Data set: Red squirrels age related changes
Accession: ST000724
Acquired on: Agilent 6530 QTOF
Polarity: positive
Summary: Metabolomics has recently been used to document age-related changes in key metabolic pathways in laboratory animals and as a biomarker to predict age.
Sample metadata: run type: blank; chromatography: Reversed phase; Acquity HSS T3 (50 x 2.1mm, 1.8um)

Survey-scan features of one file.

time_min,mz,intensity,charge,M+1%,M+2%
23.32,324.327,1.4e4,1,26,-
23.32,669.493,1.0e4,1,45,-
23.32,430.759,7.4e3,2,56,-
23.32,580.445,5.6e3,-,-,-
23.32,645.489,5.4e3,-,-,-
23.32,408.245,5.0e3,-,-,-
23.32,343.236,4.6e3,-,-,-
23.32,780.555,1.8e4,1,49,-
23.32,603.499,6.1e3,-,-,-
23.33,782.570,1.3e4,-,-,-
23.33,401.341,3.3e3,-,-,-
23.33,133.930,3.1e3,-,-,-
23.34,418.758,9.8e3,2,53,-
23.34,613.441,5.3e3,1,44,-
23.34,167.008,4.0e3,-,-,-
23.34,874.783,4.0e3,-,-,-
23.34,892.714,3.3e3,-,-,-
23.35,345.280,1.1e4,-,-,-
23.35,903.741,1.0e4,1,49,-
23.35,182.969,5.5e3,-,-,-
23.35,909.766,4.0e3,1,57,-
23.35,815.574,3.2e3,-,-,-
23.35,923.728,3.2e3,1,71,-
23.35,592.471,3.1e3,-,-,-
23.35,539.408,3.1e3,-,-,-
23.36,846.563,1.8e4,-,-,-
23.36,180.117,1.3e4,2,27,-
23.36,590.455,1.2e4,-,-,-
23.36,527.409,7.5e3,1,39,-
23.36,794.535,6.4e3,1,53,-
23.36,574.453,4.8e3,-,-,-
23.36,839.564,4.4e3,-,-,-
23.37,343.262,1.5e4,1,22,-
23.37,615.440,9.2e3,-,-,-
23.37,459.348,7.9e3,1,28,-
23.37,650.478,3.4e3,-,-,-
23.37,816.576,1.7e4,-,-,-
23.37,419.763,9.0e3,-,-,-
23.37,664.440,3.6e3,-,-,-
23.38,642.428,5.1e3,2,52,-
23.38,431.765,5.1e3,2,58,-
23.38,524.376,4.2e3,-,-,-
23.38,620.911,3.9e3,-,-,-
23.39,290.237,1.2e4,2,42,-
23.39,271.263,1.2e4,-,-,-
23.39,155.111,1.1e4,2,21,-
23.39,598.438,9.1e3,-,-,-
23.39,758.566,6.4e3,1,50,-
23.39,598.898,3.7e3,-,-,-
23.39,551.460,3.7e3,-,-,-
23.40,369.352,2.2e4,1,28,-
23.40,695.510,9.4e3,1,41,-
23.40,356.242,9.3e3,2,42,-
23.40,196.136,6.8e3,-,-,-
23.40,293.244,5.8e3,-,-,-
23.40,310.751,5.4e3,2,45,-
23.40,579.480,5.1e3,-,-,-
23.40,849.586,4.8e3,1,53,-
23.40,454.338,3.8e3,-,-,-
23.41,576.886,4.2e3,-,-,-
23.42,441.299,1.6e4,1,29,-
23.42,719.571,1.3e4,1,54,-
23.42,772.552,1.1e4,1,55,-
23.42,806.569,7.9e3,-,-,-
23.42,554.375,6.7e3,2,54,-
23.42,788.576,4.7e3,1,54,-
23.42,834.591,8.3e3,1,64,-
23.42,532.362,6.4e3,2,58,-
23.42,420.271,3.3e3,-,-,-
23.42,741.553,3.0e3,-,-,-
23.42,810.570,3.0e3,1,51,-
23.43,856.578,1.2e4,1,51,30
23.43,802.583,8.4e3,-,-,-
23.43,783.573,6.7e3,-,-,-
23.43,510.850,3.8e3,-,-,-
23.43,611.430,3.1e3,-,-,-
23.44,598.453,6.0e3,-,-,-
23.44,836.571,3.8e3,1,59,-
23.44,746.520,3.3e3,1,67,-
23.45,573.451,1.4e4,1,43,-
23.45,589.444,1.0e4,-,-,-
23.45,603.496,6.5e3,1,45,-
23.45,647.505,4.0e3,1,43,-
23.45,466.324,3.9e3,-,-,-
23.45,618.476,3.4e3,-,-,-
23.45,488.834,3.2e3,-,-,-
23.45,649.518,3.2e3,-,-,-
23.46,847.569,9.0e3,-,-,-
23.46,579.469,6.8e3,1,39,-
23.46,909.748,5.2e3,-,-,-
23.46,865.623,3.9e3,-,-,-
23.46,923.727,3.6e3,-,-,-
23.46,864.584,3.5e3,-,-,-
23.46,899.728,3.1e3,-,-,-
23.46,805.559,3.0e3,-,-,-
23.47,629.413,8.0e3,1,43,-
23.47,653.472,4.1e3,1,55,-
23.47,431.380,3.8e3,-,-,-
23.47,427.751,3.2e3,-,-,-
23.47,683.515,5.7e3,-,-,-
